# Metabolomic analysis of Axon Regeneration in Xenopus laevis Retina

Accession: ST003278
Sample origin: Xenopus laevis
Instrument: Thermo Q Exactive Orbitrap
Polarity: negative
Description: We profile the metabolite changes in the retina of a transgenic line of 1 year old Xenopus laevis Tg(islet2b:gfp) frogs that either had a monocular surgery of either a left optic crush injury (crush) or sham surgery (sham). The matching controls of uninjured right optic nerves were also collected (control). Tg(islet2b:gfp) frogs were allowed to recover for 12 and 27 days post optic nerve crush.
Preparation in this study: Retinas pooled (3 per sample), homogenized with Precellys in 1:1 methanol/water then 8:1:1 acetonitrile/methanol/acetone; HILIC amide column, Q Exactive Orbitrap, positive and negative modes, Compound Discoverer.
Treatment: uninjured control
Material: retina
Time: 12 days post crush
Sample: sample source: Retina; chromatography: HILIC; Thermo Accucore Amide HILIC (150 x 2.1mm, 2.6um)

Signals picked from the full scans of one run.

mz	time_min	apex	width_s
82.9706	1.60	6.9e4	4
172.0830	1.60	1.8e4	7
134.8606	1.60	1.4e4	6
112.9823	1.62	1.2e4	15
181.8602	1.62	5.8e3	18
162.9815	1.67	1.1e5	22
381.1603	1.67	1.1e5	5
180.8989	1.67	9.6e4	4
170.8701	1.67	8.3e4	5
173.0843	1.67	8.2e4	4
164.0040	1.67	8.0e4	6
178.8797	1.67	7.8e4	13
205.8392	1.67	6.6e4	5
193.8150	1.67	6.6e4	6
142.8956	1.67	6.5e4	20
207.8363	1.67	6.1e4	6
178.8148	1.67	6.0e4	5
158.8459	1.67	5.7e4	4
105.9592	1.67	5.6e4	18
309.9585	1.67	5.2e4	5
189.9309	1.67	5.1e4	5
180.9724	1.67	5.1e4	6
186.0013	1.67	4.7e4	4
172.8671	1.67	4.7e4	5
135.9699	1.67	4.7e4	4
146.9377	1.67	4.6e4	4
138.0046	1.67	4.4e4	8
224.8034	1.67	4.2e4	4
68.9944	1.67	3.9e4	12
176.8166	1.67	3.9e4	5
198.8079	1.67	3.9e4	4
128.9585	1.67	3.6e4	6
235.9259	1.67	3.6e4	5
328.1280	1.67	3.6e4	5
156.0558	1.67	3.4e4	4
255.8221	1.67	3.3e4	5
127.8962	1.67	3.3e4	6
257.8192	1.67	3.3e4	5
248.9604	1.67	3.2e4	6
182.8960	1.67	3.0e4	5
134.8669	1.67	2.8e4	8
179.9021	1.67	2.6e4	4
231.0708	1.67	2.3e4	4
191.8545	1.67	2.3e4	4
192.9283	1.67	2.2e4	4
126.8799	1.67	2.0e4	6
209.8333	1.67	1.9e4	6
262.9760	1.67	1.9e4	34
231.9314	1.67	1.9e4	4
129.9748	1.67	1.9e4	6
226.8012	1.67	1.8e4	4
185.8651	1.67	1.6e4	7
188.9325	1.67	1.6e4	5
232.7637	1.67	1.5e4	5
169.8732	1.67	1.4e4	4
234.7614	1.67	1.4e4	4
277.1307	1.67	1.4e4	5
230.7661	1.67	1.4e4	4
316.9480	1.67	1.3e4	6
259.8163	1.67	1.3e4	6
214.8795	1.67	1.3e4	7
321.1028	1.67	1.3e4	5
248.8870	1.67	1.3e4	5
258.0466	1.67	1.2e4	4
117.0182	1.67	1.1e4	5
181.8992	1.67	1.1e4	9
171.8701	1.67	1.1e4	5
135.0037	1.67	1.0e4	4
326.8301	1.67	1.0e4	7
423.2074	1.67	1.0e4	5
368.0841	1.67	9.9e3	5
225.8970	1.67	9.7e3	5
264.9345	1.67	9.5e3	7
264.1355	1.67	9.4e3	5
249.0993	1.67	9.3e3	5
255.7706	1.67	9.1e3	5
265.7501	1.67	9.0e3	7
197.8026	1.67	9.0e3	8
174.8641	1.67	8.5e3	5
288.0882	1.67	8.5e3	5
128.8770	1.67	8.5e3	7
253.7726	1.67	8.3e3	9
80.9730	1.67	8.2e3	7
141.8671	1.67	8.0e3	6
287.0780	1.67	7.8e3	6
238.8581	1.67	7.7e3	6
223.7918	1.67	7.6e3	4
279.0559	1.67	7.4e3	4
308.1713	1.67	7.3e3	7
107.9846	1.67	7.3e3	9
224.8266	1.67	7.2e3	5
335.8621	1.67	7.1e3	6
215.8681	1.67	6.9e3	5
263.1151	1.67	6.7e3	5
126.9040	1.67	6.4e3	5
236.0805	1.67	6.3e3	6
104.9527	1.67	6.3e3	7
182.8994	1.67	6.3e3	6
182.8098	1.67	6.2e3	6
337.0813	1.67	5.8e3	6
240.8552	1.67	5.7e3	6
217.8652	1.67	5.7e3	15
119.9459	1.67	5.7e3	6
296.9975	1.67	5.6e3	10
124.9539	1.67	5.5e3	5
156.9956	1.67	5.3e3	6
312.7313	1.69	5.9e4	7
314.7291	1.69	4.4e4	7
310.7334	1.69	3.7e4	8
316.7265	1.69	1.8e4	6
214.8326	1.69	8.7e3	8
187.8604	1.70	1.1e5	5
139.0009	1.70	1.0e5	6
186.1030	1.70	7.8e4	8
102.9556	1.70	2.4e4	4
118.0135	1.70	1.7e4	5
146.9650	1.70	6.0e3	7
162.8383	1.76	6.3e4	6
159.8686	1.81	6.1e4	4
180.9724	1.81	3.7e4	6
128.9585	1.81	2.2e4	4
178.8797	1.84	6.3e4	9
68.9944	1.84	3.9e4	8
189.8574	1.88	9.7e4	5
128.9585	1.88	4.9e4	7
107.9926	1.88	3.8e4	7
105.9592	1.88	3.8e4	7
186.0013	1.88	3.7e4	7
129.9748	1.88	3.1e4	8
132.8640	1.88	2.5e4	5
316.9480	1.88	2.2e4	7
134.8673	1.88	2.1e4	5
112.9823	1.88	1.5e4	17
134.8595	1.88	1.4e4	7
196.9465	1.88	1.3e4	8
192.9282	1.88	1.3e4	7
264.9346	1.88	1.2e4	9
384.9356	1.88	1.0e4	10
145.9408	1.88	9.3e3	10
181.8992	1.88	7.9e3	8
332.9222	1.88	7.8e3	6
156.9956	1.88	7.7e3	10
146.9650	1.88	7.1e3	10
238.9315	1.88	7.0e3	7
104.9527	1.88	6.9e3	10
197.9627	1.88	6.9e3	7
197.8893	1.88	6.7e3	13
132.8714	1.88	6.3e3	5
119.9459	1.88	6.1e3	10
197.8019	1.88	5.5e3	13
91.0041	1.91	2.5e4	7
134.8605	1.91	1.5e4	10
248.9605	1.93	4.5e4	10
215.8681	1.93	6.2e3	9
244.8067	1.95	1.1e5	13
125.8992	1.95	1.1e5	4
92.0058	1.95	1.0e5	9
386.0748	1.95	1.0e5	4
164.0040	1.95	9.9e4	9
180.8989	1.95	9.8e4	8
173.0843	1.95	9.8e4	4
246.8050	1.95	9.8e4	13
170.8701	1.95	9.2e4	4
125.8980	1.95	8.7e4	4
142.8956	1.95	8.0e4	6
193.8150	1.95	7.4e4	12
148.0064	1.95	6.8e4	9
190.9999	1.95	6.7e4	8
345.1835	1.95	6.5e4	4
178.8148	1.95	6.1e4	8
205.8392	1.95	6.1e4	9
309.9584	1.95	6.0e4	4
158.8459	1.95	5.8e4	4
207.8363	1.95	5.7e4	8
135.9700	1.95	5.5e4	7
105.9592	1.95	5.4e4	4
68.9944	1.95	5.2e4	10
336.0780	1.95	5.1e4	4
172.8671	1.95	5.0e4	8
176.8166	1.95	5.0e4	4
146.9377	1.95	4.9e4	7
189.9310	1.95	4.9e4	8
328.1281	1.95	4.6e4	4
260.1406	1.95	3.9e4	9
257.8193	1.95	3.8e4	4
235.9259	1.95	3.7e4	8
182.8960	1.95	3.7e4	8
300.0967	1.95	3.5e4	4
232.1089	1.95	3.4e4	4
255.8221	1.95	3.2e4	4
248.8023	1.95	3.1e4	8
246.1247	1.95	3.1e4	4
196.8108	1.95	2.9e4	9
82.9528	1.95	2.7e4	8
418.0811	1.95	2.7e4	5
191.8545	1.95	2.7e4	5
146.9074	1.95	2.7e4	15
231.0708	1.95	2.7e4	4
118.0134	1.95	2.5e4	7
352.0729	1.95	2.5e4	4
102.9556	1.95	2.5e4	7
222.0800	1.95	2.5e4	10
250.1116	1.95	2.5e4	15
314.1125	1.95	2.3e4	4
179.9021	1.95	2.1e4	4
236.0958	1.95	2.1e4	5
220.8139	1.95	2.0e4	8
248.8870	1.95	1.9e4	4
339.2330	1.95	1.9e4	4
258.9160	1.95	1.9e4	8
180.8116	1.95	1.8e4	5
212.8343	1.95	1.8e4	6
214.8796	1.95	1.7e4	5
209.8333	1.95	1.7e4	8
259.8164	1.95	1.7e4	5
321.1029	1.95	1.6e4	4
203.7986	1.95	1.6e4	8
230.7661	1.95	1.6e4	8
433.2359	1.95	1.5e4	4
219.0904	1.95	1.5e4	4
318.0873	1.95	1.4e4	4
126.8799	1.95	1.4e4	5
188.9325	1.95	1.4e4	13
108.9344	1.95	1.4e4	12
232.7634	1.95	1.4e4	8
231.9314	1.95	1.3e4	12
209.0613	1.95	1.3e4	4
214.8326	1.95	1.3e4	5
287.0781	1.95	1.3e4	4
368.0840	1.95	1.2e4	12
267.7482	1.95	1.2e4	16
238.8581	1.95	1.2e4	12
185.8650	1.95	1.2e4	9
169.8733	1.95	1.2e4	14
432.0965	1.95	1.2e4	5
423.2072	1.95	1.2e4	9
287.1514	1.95	1.2e4	5
148.9056	1.95	1.2e4	9
263.1151	1.95	1.1e4	5
234.7612	1.95	1.1e4	6
156.8727	1.95	1.1e4	4
249.0992	1.95	1.0e4	9
252.1087	1.95	9.8e3	12
269.7462	1.95	9.7e3	6
124.9539	1.95	9.3e3	8
255.7706	1.95	9.2e3	4
154.9227	1.95	9.2e3	15
436.0715	1.95	9.1e3	8
419.2205	1.95	9.0e3	6
161.8643	1.95	8.9e3	4
405.2047	1.95	8.7e3	5
253.7727	1.95	8.7e3	5
222.8296	1.95	8.5e3	8
296.9975	1.95	8.4e3	4
486.0684	1.95	8.0e3	9
138.0186	1.95	8.0e3	10
512.3286	1.95	8.0e3	8
171.8703	1.95	8.0e3	16
174.8641	1.95	7.7e3	8
107.9846	1.95	7.6e3	13
159.8659	1.95	7.2e3	10
89.0231	1.95	7.2e3	9
498.7845	1.95	7.1e3	13
224.0772	1.95	6.9e3	4
241.7578	1.95	6.9e3	15
315.7342	1.95	6.8e3	8
225.8970	1.95	6.8e3	12
182.8737	1.95	6.6e3	8
135.0748	1.95	6.6e3	10
335.8623	1.95	6.4e3	10
265.8511	1.95	6.3e3	15
222.8110	1.95	6.2e3	9
115.0025	1.95	6.1e3	5
472.0387	1.95	6.0e3	8
348.0104	1.95	5.6e3	13
228.9345	1.95	5.6e3	8
224.8266	1.95	5.3e3	6
82.9706	1.96	9.0e4	15
168.9885	1.96	4.6e4	54
144.9908	1.96	4.6e4	57
178.9766	1.96	4.1e4	26
177.8648	1.96	2.9e4	39
158.8699	1.96	2.1e4	15
98.9056	1.96	1.8e4	17
179.8616	1.96	1.7e4	39
595.3256	1.96	9.4e3	9
139.8960	1.96	9.1e3	12
237.7953	1.96	6.5e3	12
87.7161	1.96	6.0e3	8
187.8605	2.02	5.6e4	4
190.9278	2.02	4.9e4	4
156.0558	2.02	2.0e4	4
172.0656	2.02	6.3e3	9
123.9102	2.02	5.9e3	6
142.8957	2.03	5.1e4	7
193.8150	2.03	3.9e4	4
128.9585	2.03	2.6e4	4
135.9700	2.03	2.4e4	5
158.8459	2.03	2.2e4	4
248.9605	2.03	1.6e4	4
129.9748	2.03	1.5e4	4
146.9377	2.03	1.4e4	4
231.9315	2.03	1.0e4	4
159.8685	2.14	1.0e5	4
156.0558	2.14	2.2e4	4
132.8699	2.14	2.1e4	5
132.8708	2.14	9.3e3	4
142.8956	2.16	6.3e4	5
158.8698	2.16	1.3e4	6
145.9408	2.16	8.9e3	7
225.8971	2.16	7.9e3	5
248.8871	2.16	7.8e3	5
154.9227	2.16	6.9e3	9
181.8992	2.16	6.8e3	10
156.9956	2.16	6.5e3	5
305.9634	2.17	1.1e5	5
189.8575	2.17	1.1e5	5
125.8991	2.17	9.3e4	6
381.1603	2.17	8.6e4	5
82.9706	2.17	8.5e4	6
82.9528	2.17	7.5e4	7
180.8990	2.17	6.6e4	5
173.0844	2.17	6.5e4	5
193.8150	2.17	6.5e4	6
170.8701	2.17	6.3e4	5
205.8392	2.17	5.8e4	5
164.0040	2.17	5.8e4	6
207.8363	2.17	5.5e4	5
180.9724	2.17	5.2e4	5
186.0013	2.17	5.1e4	5
189.9310	2.17	5.1e4	5
178.9765	2.17	4.4e4	7
135.9700	2.17	4.1e4	5
172.8671	2.17	4.0e4	5
178.8148	2.17	4.0e4	5
105.9592	2.17	3.9e4	7
128.9585	2.17	3.9e4	5
309.9586	2.17	3.8e4	5
158.8459	2.17	3.6e4	5
146.9377	2.17	3.3e4	5
127.8962	2.17	3.2e4	6
255.8221	2.17	3.1e4	5
235.9259	2.17	3.0e4	6
176.8166	2.17	2.9e4	5
257.8193	2.17	2.9e4	5
248.9605	2.17	2.8e4	5
328.1280	2.17	2.6e4	6
118.0134	2.17	2.4e4	4
182.8961	2.17	2.4e4	5
129.9748	2.17	2.2e4	5
392.1924	2.17	2.1e4	5
209.8334	2.17	2.0e4	5
300.0968	2.17	2.0e4	6
231.0708	2.17	1.8e4	5
314.1125	2.17	1.8e4	5
102.9556	2.17	1.8e4	4
191.8545	2.17	1.5e4	5
179.9022	2.17	1.4e4	6
231.9315	2.17	1.3e4	5
316.9480	2.17	1.3e4	5
346.1869	2.17	1.2e4	5
214.8795	2.17	1.2e4	5
185.8651	2.17	1.1e4	8
258.9161	2.17	1.1e4	6
126.8800	2.17	1.1e4	6
169.8733	2.17	1.1e4	5
188.9325	2.17	1.1e4	7
259.8164	2.17	1.1e4	5
287.0781	2.17	1.0e4	5
339.2331	2.17	1.0e4	5
219.0903	2.17	1.0e4	5
277.1307	2.17	9.9e3	5
107.9846	2.17	9.7e3	7
321.1028	2.17	9.7e3	6
433.2359	2.17	9.1e3	5
171.8702	2.17	8.8e3	6
230.7661	2.17	8.8e3	7
264.9346	2.17	8.7e3	7
180.8129	2.17	8.7e3	8
196.9465	2.17	8.5e3	8
209.0613	2.17	8.4e3	5
296.9975	2.17	8.3e3	4
332.9222	2.17	8.1e3	6
384.9356	2.17	7.7e3	8
194.9237	2.17	7.6e3	5
159.8443	2.17	7.6e3	9
104.9527	2.17	7.4e3	7
128.8770	2.17	7.3e3	6
336.8591	2.17	7.2e3	6
234.7613	2.17	7.2e3	6
197.8019	2.17	7.1e3	9
263.1151	2.17	6.8e3	5
275.8242	2.17	6.6e3	6
253.7726	2.17	6.4e3	4
146.9650	2.17	6.3e3	9
159.8859	2.17	5.8e3	10
155.9696	2.17	5.8e3	5
161.8644	2.17	5.3e3	5
182.8995	2.17	5.3e3	5
386.0748	2.19	8.8e4	6
